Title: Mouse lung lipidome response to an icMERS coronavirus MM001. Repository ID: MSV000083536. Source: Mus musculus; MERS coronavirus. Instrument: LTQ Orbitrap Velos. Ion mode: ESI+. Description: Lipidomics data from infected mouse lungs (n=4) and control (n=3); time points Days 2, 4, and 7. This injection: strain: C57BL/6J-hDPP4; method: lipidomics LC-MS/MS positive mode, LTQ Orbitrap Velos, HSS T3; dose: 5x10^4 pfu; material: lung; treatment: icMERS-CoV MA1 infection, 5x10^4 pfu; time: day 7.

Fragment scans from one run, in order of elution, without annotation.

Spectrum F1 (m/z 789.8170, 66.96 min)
ABUNDANT, >50%: 184.073
LESS ABUNDANT, 10-50%: 185.077

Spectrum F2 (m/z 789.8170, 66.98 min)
ABUNDANT, >50%: 771.728 / 772.758
LESS ABUNDANT, 10-50%: 184.018 / 604.761 / 649.641 / 729.763 / 731.774 / 747.532 / 753.833 / 754.846 / 773.726
LOW ABUNDANCE, <10%: 465.431 / 599.579 / 600.676 / 601.711 / 602.633 / 701.864 / 715.888 / 727.911 / 730.702 / 743.811 / 745.598

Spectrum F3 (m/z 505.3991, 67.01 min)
ABUNDANT, >50%: 95.085 / 108.046 / 129.967 / 174.928 / 306.200 / 333.869 / 476.188

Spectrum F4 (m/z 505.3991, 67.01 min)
ABUNDANT, >50%: 487.506
LESS ABUNDANT, 10-50%: 469.684 / 488.436 / 496.982
LOW ABUNDANCE, <10%: 171.045 / 223.213 / 241.303 / 277.291 / 281.245 / 307.190 / 361.311 / 365.327 / 417.361 / 445.480 / 447.134 / 459.822 / 463.442 / 470.362

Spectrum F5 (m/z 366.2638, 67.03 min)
ABUNDANT, >50%: 306.192 / 348.424 / 349.333
LESS ABUNDANT, 10-50%: 279.196 / 307.111 / 309.207 / 322.324 / 325.141 / 330.337 / 331.283
LOW ABUNDANCE, <10%: 124.077 / 248.251 / 288.136 / 292.344 / 297.357 / 304.284 / 311.234 / 321.359 / 324.287 / 339.131

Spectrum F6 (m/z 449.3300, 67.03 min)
ABUNDANT, >50%: 149.024 / 150.027
LESS ABUNDANT, 10-50%: 90.861 / 136.914 / 148.942 / 185.109 / 223.782

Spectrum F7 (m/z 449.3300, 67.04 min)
ABUNDANT, >50%: 290.218 / 291.184 / 431.450
LESS ABUNDANT, 10-50%: 141.092 / 142.175 / 143.144 / 289.207 / 308.313 / 309.251 / 389.234 / 391.364 / 407.454 / 408.366 / 432.462
LOW ABUNDANCE, <10%: 150.078 / 151.095 / 168.150 / 307.282 / 361.239 / 383.436 / 386.424 / 390.350

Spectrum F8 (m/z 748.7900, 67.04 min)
ABUNDANT, >50%: 184.073
LOW ABUNDANCE, <10%: 308.294 / 385.274

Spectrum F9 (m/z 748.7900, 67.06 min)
ABUNDANT, >50%: 730.827 / 731.807
LESS ABUNDANT, 10-50%: 184.136 / 364.206 / 688.684 / 689.647
LOW ABUNDANCE, <10%: 385.410 / 482.679 / 607.777 / 650.654 / 651.648 / 690.870 / 712.900 / 713.673 / 719.005 / 732.730

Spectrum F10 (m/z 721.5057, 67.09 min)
ABUNDANT, >50%: 702.824 / 703.778
LESS ABUNDANT, 10-50%: 184.101 / 595.491 / 661.511 / 663.714 / 704.668
LOW ABUNDANCE, <10%: 397.392 / 468.951 / 591.414 / 606.726 / 631.726 / 633.725 / 634.687 / 647.597 / 662.651 / 684.897 / 685.721 / 686.720 / 693.722

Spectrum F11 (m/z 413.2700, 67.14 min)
ABUNDANT, >50%: 301.217 / 395.397
LESS ABUNDANT, 10-50%: 189.161 / 269.278 / 302.313 / 353.204 / 396.402
LOW ABUNDANCE, <10%: 129.063 / 283.356 / 313.373 / 325.367 / 354.305 / 355.357 / 367.345

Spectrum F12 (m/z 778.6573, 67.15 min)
ABUNDANT, >50%: 743.708
LESS ABUNDANT, 10-50%: 760.839 / 761.767
LOW ABUNDANCE, <10%: 654.792 / 731.696

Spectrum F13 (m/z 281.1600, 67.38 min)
ABUNDANT, >50%: 207.109
LESS ABUNDANT, 10-50%: 150.020 / 151.032 / 205.145 / 206.184 / 263.216
LOW ABUNDANCE, <10%: 149.089 / 221.162 / 235.276 / 245.295 / 253.257 / 264.171

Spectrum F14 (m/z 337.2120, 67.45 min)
ABUNDANT, >50%: 319.344
LESS ABUNDANT, 10-50%: 277.254 / 279.319 / 295.261 / 320.371
LOW ABUNDANCE, <10%: 109.120 / 183.219 / 223.270 / 251.266 / 259.298 / 278.254 / 291.275 / 293.346

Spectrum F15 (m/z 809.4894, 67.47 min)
ABUNDANT, >50%: 435.462
LESS ABUNDANT, 10-50%: 339.976 / 417.459 / 750.713 / 792.277
LOW ABUNDANCE, <10%: 791.106

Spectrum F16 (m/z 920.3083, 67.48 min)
ABUNDANT, >50%: 149.045 / 221.084 / 225.042 / 239.095
LESS ABUNDANT, 10-50%: 167.055 / 184.073 / 281.051 / 295.103 / 299.061 / 355.069
LOW ABUNDANCE, <10%: 207.032 / 209.012 / 369.122

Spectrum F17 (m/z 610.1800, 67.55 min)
ABUNDANT, >50%: 355.123
LESS ABUNDANT, 10-50%: 591.666 / 592.672 / 593.617
LOW ABUNDANCE, <10%: 221.106 / 281.083 / 283.339 / 371.168 / 577.244

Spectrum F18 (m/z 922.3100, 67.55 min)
ABUNDANT, >50%: 149.045 / 221.084 / 225.043 / 319.225 / 639.495
LESS ABUNDANT, 10-50%: 167.055 / 184.073 / 222.084 / 223.081 / 226.042 / 227.038 / 239.095 / 240.095 / 281.052 / 282.052 / 295.102 / 299.063 / 300.060 / 640.500
LOW ABUNDANCE, <10%: 151.040 / 241.092 / 283.049

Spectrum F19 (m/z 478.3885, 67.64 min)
ABUNDANT, >50%: 95.085 / 167.992
LESS ABUNDANT, 10-50%: 136.950 / 260.294 / 304.291 / 329.818 / 347.383 / 400.897

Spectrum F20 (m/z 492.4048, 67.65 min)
ABUNDANT, >50%: 109.102 / 175.112

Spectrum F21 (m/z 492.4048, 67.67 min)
ABUNDANT, >50%: 447.451
LESS ABUNDANT, 10-50%: 474.564 / 475.505

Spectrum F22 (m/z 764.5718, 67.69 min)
ABUNDANT, >50%: 465.461 / 493.519 / 521.550 / 747.801
LESS ABUNDANT, 10-50%: 467.538 / 491.541 / 507.615 / 519.563 / 547.605 / 549.659 / 575.623 / 603.665 / 623.671 / 704.606 / 746.777
LOW ABUNDANCE, <10%: 479.518 / 495.600 / 533.641 / 677.737 / 706.789 / 729.759 / 746.107

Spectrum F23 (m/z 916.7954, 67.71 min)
ABUNDANT, >50%: 617.637 / 899.161 / 899.959
LESS ABUNDANT, 10-50%: 603.704 / 619.681 / 851.757 / 856.774 / 857.716 / 881.125 / 881.837 / 898.093
LOW ABUNDANCE, <10%: 309.249 / 621.845 / 831.872 / 842.982 / 855.158 / 858.610 / 859.783 / 863.431 / 872.130 / 872.953 / 900.604

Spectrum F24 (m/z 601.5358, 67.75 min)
ABUNDANT, >50%: 583.615
LESS ABUNDANT, 10-50%: 551.616 / 565.655 / 584.647
LOW ABUNDANCE, <10%: 543.442 / 593.262

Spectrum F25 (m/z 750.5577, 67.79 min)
ABUNDANT, >50%: 732.780
LESS ABUNDANT, 10-50%: 390.403 / 507.597 / 663.621 / 690.642 / 692.842 / 715.169 / 715.986 / 731.760 / 733.778
LOW ABUNDANCE, <10%: 364.283 / 493.699 / 494.559 / 502.734 / 535.662 / 626.796 / 652.819 / 665.674 / 691.831 / 704.633 / 707.819 / 708.879

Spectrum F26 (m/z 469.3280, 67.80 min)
ABUNDANT, >50%: 469.329
LOW ABUNDANCE, <10%: 171.006 / 329.172

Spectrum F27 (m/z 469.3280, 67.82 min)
ABUNDANT, >50%: 329.220 / 451.429
LESS ABUNDANT, 10-50%: 343.281 / 409.409 / 410.327 / 411.256 / 452.373

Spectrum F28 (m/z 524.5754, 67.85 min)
ABUNDANT, >50%: 506.680 / 507.650

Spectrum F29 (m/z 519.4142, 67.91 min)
ABUNDANT, >50%: 501.504
LESS ABUNDANT, 10-50%: 459.379 / 461.367 / 483.574 / 502.534 / 510.774
LOW ABUNDANCE, <10%: 239.257 / 253.269 / 255.253 / 267.226 / 269.331 / 383.452 / 431.382 / 435.500 / 445.436 / 460.296 / 463.477 / 477.549 / 491.517

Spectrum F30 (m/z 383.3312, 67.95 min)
ABUNDANT, >50%: 327.176 / 365.355
LESS ABUNDANT, 10-50%: 163.192 / 247.310 / 323.288 / 325.304 / 328.218 / 366.357
LOW ABUNDANCE, <10%: 183.157 / 191.232 / 253.315 / 281.282 / 295.319 / 309.339 / 337.285 / 339.183 / 347.365

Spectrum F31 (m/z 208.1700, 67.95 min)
ABUNDANT, >50%: 208.170
LOW ABUNDANCE, <10%: 148.112 / 150.091 / 166.086 / 166.123 / 166.158 / 190.123 / 190.159

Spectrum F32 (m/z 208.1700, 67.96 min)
ABUNDANT, >50%: 116.133 / 133.059 / 167.201
LESS ABUNDANT, 10-50%: 99.040 / 121.013 / 136.115 / 138.136 / 146.180 / 148.184 / 149.166 / 150.183 / 152.126 / 165.172 / 180.193 / 180.864
LOW ABUNDANCE, <10%: 67.095 / 139.936

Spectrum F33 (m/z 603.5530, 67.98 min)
ABUNDANT, >50%: 585.706
LESS ABUNDANT, 10-50%: 553.730 / 567.748 / 586.639
LOW ABUNDANCE, <10%: 537.664 / 543.593 / 545.547

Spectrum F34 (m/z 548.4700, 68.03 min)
ABUNDANT, >50%: 95.085 / 97.101 / 109.101 / 111.117 / 264.266 / 498.501 / 530.528
LESS ABUNDANT, 10-50%: 98.025 / 171.018 / 472.161 / 499.424

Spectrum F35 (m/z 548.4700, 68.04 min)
ABUNDANT, >50%: 530.606 / 531.518
LESS ABUNDANT, 10-50%: 488.383 / 489.440 / 512.474 / 529.542
LOW ABUNDANCE, <10%: 296.285 / 305.299 / 306.251 / 409.304 / 435.411 / 461.487 / 490.515 / 491.334 / 492.682 / 498.794 / 499.723 / 502.677 / 505.492 / 513.457 / 520.890 / 539.811

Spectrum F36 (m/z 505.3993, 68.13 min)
ABUNDANT, >50%: 445.473 / 488.511
LESS ABUNDANT, 10-50%: 253.267 / 269.301 / 277.813 / 365.439 / 373.368 / 375.458 / 395.937 / 401.468 / 411.682 / 417.328 / 429.413 / 439.477 / 447.268 / 449.688 / 459.544 / 461.540 / 464.682 / 469.818 / 470.535 / 489.234

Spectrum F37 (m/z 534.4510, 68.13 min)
ABUNDANT, >50%: 95.085 / 106.916 / 122.929 / 129.092 / 167.141 / 201.201 / 307.827 / 336.128 / 417.725 / 426.009

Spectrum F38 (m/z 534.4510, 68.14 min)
ABUNDANT, >50%: 516.569 / 517.488
LESS ABUNDANT, 10-50%: 447.442 / 476.545 / 498.508
LOW ABUNDANCE, <10%: 255.256 / 446.538 / 475.719 / 478.401 / 499.374 / 518.371 / 525.231

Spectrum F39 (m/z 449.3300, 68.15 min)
ABUNDANT, >50%: 149.023 / 150.026
LESS ABUNDANT, 10-50%: 133.878 / 137.938 / 142.138 / 316.704 / 327.887 / 340.943 / 378.896

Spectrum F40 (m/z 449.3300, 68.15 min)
ABUNDANT, >50%: 141.138 / 291.348 / 431.471
LESS ABUNDANT, 10-50%: 99.103 / 308.303 / 375.348 / 413.504 / 432.351 / 433.267
LOW ABUNDANCE, <10%: 150.003 / 150.969 / 215.251 / 251.271 / 263.313 / 313.299 / 345.391 / 347.358 / 365.267 / 379.418 / 389.366 / 403.471 / 405.425

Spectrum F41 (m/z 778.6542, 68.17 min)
ABUNDANT, >50%: 743.745
LESS ABUNDANT, 10-50%: 507.547 / 535.574 / 760.722 / 761.730
LOW ABUNDANCE, <10%: 479.530 / 521.556 / 547.664 / 654.814 / 731.772

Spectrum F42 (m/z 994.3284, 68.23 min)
ABUNDANT, >50%: 149.045 / 221.084 / 225.042
LESS ABUNDANT, 10-50%: 239.095 / 281.051 / 295.101 / 299.062 / 355.070 / 452.131 / 579.932 / 975.937 / 976.931
LOW ABUNDANCE, <10%: 269.977 / 292.281 / 294.727 / 306.841 / 458.137 / 609.253 / 800.509 / 838.502 / 841.407 / 968.708

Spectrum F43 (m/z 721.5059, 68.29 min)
ABUNDANT, >50%: 595.450 / 703.845
LESS ABUNDANT, 10-50%: 469.276 / 596.436 / 661.729 / 663.649 / 702.902 / 704.722
LOW ABUNDANCE, <10%: 184.025 / 634.712 / 685.757

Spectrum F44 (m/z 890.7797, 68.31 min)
ABUNDANT, >50%: 577.648 / 591.583 / 617.635 / 873.879
LESS ABUNDANT, 10-50%: 747.739 / 855.986 / 872.902
LOW ABUNDANCE, <10%: 491.586 / 493.486 / 545.593 / 573.738 / 575.620 / 599.724 / 603.635 / 805.790 / 830.982 / 832.785 / 855.007

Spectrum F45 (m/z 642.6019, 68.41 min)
ABUNDANT, >50%: 625.726
LESS ABUNDANT, 10-50%: 624.718
LOW ABUNDANCE, <10%: 341.384 / 607.669

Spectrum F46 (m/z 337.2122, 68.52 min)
ABUNDANT, >50%: 337.215
LESS ABUNDANT, 10-50%: 95.086 / 109.101 / 121.101 / 123.081 / 123.117 / 137.134 / 186.895 / 208.854 / 217.144 / 221.117 / 223.089 / 234.019 / 259.195 / 314.034 / 319.171 / 319.215 / 319.244

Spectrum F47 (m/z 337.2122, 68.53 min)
ABUNDANT, >50%: 319.273
LESS ABUNDANT, 10-50%: 249.099 / 277.212 / 295.261 / 301.276 / 320.306
LOW ABUNDANCE, <10%: 123.077 / 169.118 / 179.097 / 197.254 / 223.150 / 237.288 / 263.108 / 279.205 / 291.176

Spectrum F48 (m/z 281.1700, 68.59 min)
ABUNDANT, >50%: 207.083
LESS ABUNDANT, 10-50%: 205.073 / 206.088 / 263.267
LOW ABUNDANCE, <10%: 149.037 / 150.009 / 151.019 / 221.167 / 245.239 / 264.209

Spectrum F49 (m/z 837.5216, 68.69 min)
ABUNDANT, >50%: 778.820 / 819.926 / 820.633
LESS ABUNDANT, 10-50%: 340.070 / 462.511 / 777.687 / 818.958
LOW ABUNDANCE, <10%: 652.716 / 654.792 / 779.920 / 801.961

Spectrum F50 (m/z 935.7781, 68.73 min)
ABUNDANT, >50%: 918.105 / 919.012
LESS ABUNDANT, 10-50%: 683.481 / 684.449 / 875.913 / 877.917 / 899.990 / 900.897 / 917.342
LOW ABUNDANCE, <10%: 311.354 / 431.157 / 618.798 / 636.662 / 649.897 / 761.801 / 848.853 / 872.874 / 873.626 / 876.667 / 892.041 / 892.987 / 905.821

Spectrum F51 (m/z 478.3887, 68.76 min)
ABUNDANT, >50%: 460.502 / 461.454
LESS ABUNDANT, 10-50%: 391.431 / 418.379 / 419.358 / 420.294 / 421.368 / 433.341 / 443.437 / 459.728
LOW ABUNDANCE, <10%: 343.255 / 349.135 / 380.777 / 401.302 / 402.296 / 404.409 / 408.420 / 435.511 / 437.282 / 450.273 / 457.969 / 462.329

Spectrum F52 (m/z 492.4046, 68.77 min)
ABUNDANT, >50%: 95.086 / 175.112

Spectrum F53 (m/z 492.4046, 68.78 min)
ABUNDANT, >50%: 447.390
LESS ABUNDANT, 10-50%: 474.503 / 475.406
LOW ABUNDANCE, <10%: 432.379 / 434.341

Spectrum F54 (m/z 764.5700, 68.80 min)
ABUNDANT, >50%: 493.509 / 746.872 / 747.791
LESS ABUNDANT, 10-50%: 465.548 / 479.438 / 491.523 / 519.666 / 521.576 / 603.645 / 623.715 / 677.684 / 704.726 / 706.616 / 728.859 / 729.779 / 745.800
LOW ABUNDANCE, <10%: 507.536 / 508.743 / 535.653 / 547.493 / 575.751 / 663.760

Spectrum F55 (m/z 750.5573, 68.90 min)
ABUNDANT, >50%: 732.809 / 733.828
LESS ABUNDANT, 10-50%: 364.377 / 390.327 / 663.758 / 690.011 / 690.872 / 691.678 / 692.703 / 714.474 / 715.630 / 731.734
LOW ABUNDANCE, <10%: 387.468 / 467.564 / 507.569 / 603.735 / 624.821 / 626.788 / 688.004 / 688.881 / 705.650 / 706.612

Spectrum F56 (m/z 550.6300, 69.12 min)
ABUNDANT, >50%: 550.629
LESS ABUNDANT, 10-50%: 550.537
LOW ABUNDANCE, <10%: 549.523 / 550.346 / 550.391 / 550.783 / 550.812 / 550.849 / 550.889

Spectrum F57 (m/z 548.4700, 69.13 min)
ABUNDANT, >50%: 95.086 / 97.102 / 111.117 / 123.117

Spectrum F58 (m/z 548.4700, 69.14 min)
ABUNDANT, >50%: 530.599 / 531.522
LESS ABUNDANT, 10-50%: 489.405 / 490.475 / 529.693
LOW ABUNDANCE, <10%: 295.191 / 306.150 / 312.343 / 461.358 / 488.378 / 491.505 / 502.543 / 506.525 / 512.617 / 513.544 / 539.720

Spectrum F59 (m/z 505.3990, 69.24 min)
ABUNDANT, >50%: 487.524
LESS ABUNDANT, 10-50%: 488.449
LOW ABUNDANCE, <10%: 197.124 / 209.178 / 213.193 / 253.185 / 323.370 / 337.380 / 349.249 / 353.241 / 375.286 / 379.417 / 411.341 / 417.325 / 445.349 / 446.217 / 447.351 / 449.392 / 462.454 / 469.352 / 470.251 / 497.168

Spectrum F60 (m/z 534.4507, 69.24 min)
ABUNDANT, >50%: 296.330

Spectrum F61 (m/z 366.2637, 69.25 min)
ABUNDANT, >50%: 348.298 / 349.368
LESS ABUNDANT, 10-50%: 279.235 / 306.251 / 307.193 / 309.262 / 322.388 / 325.221 / 330.310 / 331.313
LOW ABUNDANCE, <10%: 106.142 / 125.113 / 149.194 / 170.152 / 193.123 / 210.153 / 222.203 / 234.179 / 239.294 / 251.270 / 308.310 / 340.154

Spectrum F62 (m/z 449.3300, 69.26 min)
ABUNDANT, >50%: 142.150 / 290.272 / 291.182
LESS ABUNDANT, 10-50%: 143.084 / 289.255 / 307.289 / 308.303 / 309.249 / 389.319 / 391.340 / 413.446 / 421.958 / 432.411 / 433.332
LOW ABUNDANCE, <10%: 148.879 / 293.357 / 313.177 / 371.269 / 392.046 / 393.379 / 395.362 / 414.455

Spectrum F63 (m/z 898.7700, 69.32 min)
ABUNDANT, >50%: 881.913
LESS ABUNDANT, 10-50%: 599.673 / 600.679 / 601.627 / 881.274
LOW ABUNDANCE, <10%: 863.941 / 882.670
